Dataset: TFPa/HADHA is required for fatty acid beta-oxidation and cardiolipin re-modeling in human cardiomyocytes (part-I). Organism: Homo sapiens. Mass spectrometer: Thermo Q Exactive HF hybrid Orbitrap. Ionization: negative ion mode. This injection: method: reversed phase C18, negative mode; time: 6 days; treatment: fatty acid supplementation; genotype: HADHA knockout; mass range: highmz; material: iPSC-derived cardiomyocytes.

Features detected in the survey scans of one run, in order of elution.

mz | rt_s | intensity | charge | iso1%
1496.1018 | 385 | 4.2e4 | 1 | 77
1505.1114 | 385 | 3.5e4 | - | -
1397.8904 | 385 | 2.7e4 | 1 | 74
1375.8462 | 385 | 2.1e4 | 1 | 57
1512.0549 | 386 | 3.5e4 | 1 | 114
1494.0926 | 386 | 1.6e4 | 1 | 89
1311.8524 | 386 | 2.9e4 | 1 | 81
1373.8420 | 386 | 2.7e4 | 1 | 92
1536.0831 | 386 | 3.2e4 | 1 | 97
1504.1999 | 386 | 2.5e4 | 1 | 32
1517.0828 | 386 | 2.0e4 | - | -
1584.1943 | 386 | 1.9e4 | - | -
1347.8274 | 386 | 1.7e4 | 1 | 83
1618.1216 | 386 | 1.7e4 | 1 | 81
1502.1976 | 386 | 5.0e4 | - | -
1617.1284 | 387 | 1.9e4 | - | -
1532.1416 | 387 | 8.3e4 | 1 | 90
1538.0694 | 387 | 7.4e4 | 1 | 111
1503.1988 | 387 | 5.1e4 | - | -
1590.1058 | 387 | 2.7e4 | 1 | 94
1644.1147 | 387 | 1.9e4 | - | -
1602.0873 | 387 | 1.8e4 | 1 | 121
1543.1015 | 388 | 3.9e4 | 1 | 96
1556.0993 | 388 | 2.5e4 | 1 | 102
1918.3184 | 388 | 2.3e4 | 1 | 68
1578.0768 | 388 | 1.8e4 | 1 | 96
1562.1082 | 388 | 7.8e4 | 1 | 97
1520.1142 | 388 | 4.2e4 | 1 | 67
1638.0950 | 388 | 2.0e4 | 1 | 96
1502.1724 | 388 | 3.3e4 | - | -
1896.3370 | 388 | 1.7e4 | 1 | 74
1917.3137 | 388 | 1.9e4 | - | -
1604.0995 | 388 | 1.9e4 | - | -
1645.1232 | 388 | 1.7e4 | 1 | 105
1237.8467 | 388 | 1.7e4 | 1 | 79
1488.1445 | 388 | 2.7e4 | 1 | 62
1579.1848 | 388 | 2.0e4 | 1 | 47
1506.1238 | 388 | 1.2e5 | 1 | 94
1496.1492 | 388 | 7.9e4 | 1 | 93
1518.1183 | 388 | 5.9e4 | 1 | 94
1607.0957 | 388 | 4.6e4 | 1 | 102
1570.1169 | 388 | 2.3e4 | - | -
1242.8018 | 388 | 2.2e4 | - | -
1895.3326 | 388 | 1.7e4 | - | -
1624.1227 | 389 | 2.3e4 | - | -
1530.1270 | 390 | 3.8e4 | 1 | 90
1534.1523 | 390 | 5.8e4 | 1 | 94
1630.1347 | 390 | 5.6e4 | 1 | 98
1606.0918 | 390 | 4.6e4 | - | -
1586.1482 | 390 | 3.3e4 | 1 | 104
1564.1764 | 390 | 3.1e4 | 1 | 121
1611.1253 | 390 | 2.9e4 | 1 | 103
1698.1591 | 390 | 2.6e4 | 1 | 75
1625.1243 | 390 | 2.3e4 | - | -
1557.1338 | 390 | 2.3e4 | - | -
1675.2639 | 390 | 1.7e4 | - | -
1508.1379 | 390 | 1.2e5 | 1 | 76
1574.1519 | 390 | 8.7e4 | 1 | 85
1700.2850 | 390 | 7.3e4 | 1 | 102
1435.1257 | 390 | 6.8e4 | 1 | 43
1502.1533 | 390 | 6.5e4 | - | -
1768.3156 | 390 | 4.7e4 | 1 | 109
1588.1332 | 390 | 3.8e4 | 1 | 75
1603.1965 | 390 | 3.5e4 | - | -
1349.8677 | 390 | 3.3e4 | 1 | 77
1241.7971 | 390 | 2.9e4 | - | -
1598.1455 | 390 | 2.4e4 | 1 | 116
1359.8253 | 390 | 2.1e4 | 1 | 86
1674.1251 | 390 | 2.1e4 | 1 | 88
1503.1599 | 390 | 5.0e4 | 1 | 48
1530.2343 | 391 | 6.8e4 | 1 | 110
1324.8548 | 391 | 6.4e4 | 1 | 47
1383.8727 | 391 | 4.0e4 | 1 | 83
1559.2520 | 391 | 3.9e4 | - | -
1631.2461 | 391 | 2.9e4 | 1 | 92
1705.2447 | 391 | 2.0e4 | 1 | 95
1369.8546 | 391 | 2.0e4 | 1 | 65
1604.2011 | 391 | 1.6e4 | - | -
1667.2234 | 391 | 4.6e4 | 1 | 100
1563.2240 | 391 | 2.2e4 | 1 | 73
1773.2595 | 391 | 2.1e4 | 1 | 95
1677.2484 | 391 | 5.4e4 | 1 | 107
1579.2599 | 391 | 4.1e4 | 1 | 131
1601.2123 | 391 | 3.4e4 | 1 | 122
1759.2517 | 391 | 2.4e4 | 1 | 103
1674.2488 | 391 | 1.7e4 | - | -
1323.8510 | 392 | 7.8e4 | - | -
1598.2536 | 392 | 5.2e4 | 1 | 110
1617.2692 | 392 | 3.5e4 | 1 | 111
1489.1862 | 392 | 3.3e4 | 1 | 100
1296.1210 | 392 | 2.6e4 | 1 | 84
1364.1449 | 392 | 2.3e4 | 1 | 84
1653.2397 | 392 | 2.2e4 | - | -
1606.2639 | 392 | 2.0e4 | 1 | 108
1591.2520 | 392 | 8.0e4 | 1 | 106
1375.0963 | 392 | 3.9e4 | 1 | 105
1844.4248 | 392 | 3.8e4 | 1 | 49
1649.2439 | 392 | 3.2e4 | - | -
1533.2443 | 392 | 3.0e4 | 1 | 48
1520.2469 | 392 | 2.6e4 | - | -
1362.1471 | 392 | 2.4e4 | - | -
1447.1388 | 392 | 2.3e4 | - | -
1293.1194 | 392 | 1.9e4 | 1 | 106
1821.3460 | 392 | 3.4e4 | - | -
1355.8773 | 393 | 6.4e4 | 1 | 81
1582.2601 | 393 | 4.4e4 | - | -
1408.5665 | 393 | 4.3e4 | 1 | 49
1673.8487 | 393 | 3.8e4 | 2 | 267
1789.8935 | 393 | 3.3e4 | 1 | 37
1843.4175 | 393 | 3.0e4 | - | -
1377.1012 | 393 | 2.5e4 | - | -
1361.1472 | 393 | 2.0e4 | - | -
1392.1759 | 393 | 1.9e4 | 1 | 127
1710.3522 | 393 | 1.9e4 | - | -
1980.4527 | 393 | 1.7e4 | - | -
1515.2228 | 393 | 1.1e5 | 1 | 105
1545.2559 | 393 | 7.1e4 | 1 | 33
1738.3400 | 393 | 7.1e4 | 1 | 98
1396.0608 | 393 | 6.6e4 | - | -
1593.2639 | 393 | 6.6e4 | 1 | 65
1382.5504 | 393 | 5.7e4 | - | -
1834.3567 | 393 | 4.9e4 | 1 | 123
1789.3896 | 393 | 4.6e4 | - | -
1443.1222 | 393 | 4.3e4 | 1 | 94
1706.3541 | 393 | 4.3e4 | 1 | 125
1802.4023 | 393 | 4.1e4 | 1 | 62
1801.8975 | 393 | 4.1e4 | 1 | 82
1491.2049 | 393 | 4.0e4 | 1 | 80
1415.8988 | 393 | 3.8e4 | 1 | 78
1396.5615 | 393 | 3.8e4 | - | -
1820.3391 | 393 | 3.2e4 | - | -
1828.3334 | 393 | 3.2e4 | 1 | 85
1565.2369 | 393 | 3.1e4 | 1 | 95
1684.8696 | 393 | 2.6e4 | - | -
1842.3577 | 393 | 2.6e4 | - | -
1674.8422 | 393 | 2.5e4 | 2 | 132
1403.1188 | 393 | 2.4e4 | - | -
1848.3741 | 393 | 2.3e4 | 1 | 115
1460.2132 | 393 | 2.3e4 | 1 | 55
1448.1404 | 393 | 2.3e4 | 1 | 84
1810.3802 | 393 | 2.2e4 | 1 | 88
1571.2652 | 393 | 2.2e4 | - | -
1686.8600 | 393 | 2.1e4 | - | -
1670.8547 | 393 | 2.1e4 | - | -
1953.4320 | 393 | 2.1e4 | - | -
1319.1349 | 393 | 2.0e4 | 1 | 78
1579.9772 | 393 | 1.8e4 | - | -
1695.3553 | 393 | 1.8e4 | - | -
1814.9024 | 393 | 1.8e4 | - | -
1322.1346 | 393 | 1.7e4 | 1 | 63
1539.2618 | 393 | 6.5e4 | 1 | 91
1395.0594 | 393 | 5.2e4 | 2 | 147
1677.3676 | 393 | 2.1e4 | 2 | 186
1666.8490 | 393 | 2.0e4 | 1 | 55
1817.4015 | 393 | 2.0e4 | 1 | 104
1702.3621 | 393 | 1.9e4 | - | -
1815.4220 | 393 | 1.7e4 | - | -
1553.2735 | 393 | 2.7e4 | 1 | 112
1664.8561 | 394 | 4.5e4 | 2 | 131
1624.3486 | 394 | 4.2e4 | 1 | 98
1788.8905 | 394 | 3.6e4 | - | -
1685.8649 | 394 | 2.9e4 | - | -
1408.0650 | 394 | 2.5e4 | 1 | 121
1418.1923 | 394 | 2.2e4 | 1 | 78
1651.8468 | 394 | 2.2e4 | 1 | 111
1843.3799 | 394 | 2.2e4 | - | -
1397.0660 | 394 | 2.1e4 | - | -
1801.3990 | 394 | 2.0e4 | - | -
1711.3475 | 394 | 1.9e4 | - | -
1723.3267 | 394 | 1.8e4 | 1 | 80
1850.3680 | 394 | 1.7e4 | 1 | 73
1657.8560 | 394 | 1.6e4 | 1 | 141
1671.8577 | 394 | 3.0e4 | 1 | 141
1661.8320 | 394 | 2.2e4 | - | -
1706.8518 | 394 | 2.0e4 | 1 | 92
1382.0493 | 394 | 3.1e4 | - | -
1703.3769 | 394 | 2.2e4 | - | -
1667.3438 | 394 | 2.0e4 | 1 | 59
1815.9106 | 394 | 1.7e4 | - | -
1570.2635 | 394 | 7.8e4 | - | -
1401.1126 | 394 | 4.1e4 | 1 | 100
1788.3759 | 394 | 2.8e4 | - | -
1775.8843 | 394 | 2.2e4 | - | -
1824.3447 | 394 | 2.1e4 | - | -
1595.2767 | 394 | 2.1e4 | - | -
1693.3413 | 394 | 2.0e4 | 1 | 96
1772.3477 | 394 | 2.0e4 | - | -
1639.3210 | 394 | 2.0e4 | - | -
1652.3558 | 394 | 1.8e4 | 1 | 87
1660.8388 | 395 | 3.9e4 | - | -
1979.4480 | 395 | 2.9e4 | - | -
1680.3442 | 395 | 2.8e4 | - | -
1473.1546 | 395 | 2.6e4 | 1 | 98
1527.2584 | 395 | 2.5e4 | - | -
1776.3789 | 395 | 2.3e4 | - | -
1784.3557 | 395 | 2.1e4 | 1 | 83
1384.0529 | 395 | 1.7e4 | - | -
1712.3266 | 395 | 5.2e4 | 1 | 97
1787.3622 | 395 | 1.6e4 | - | -
1383.0520 | 395 | 5.1e4 | - | -
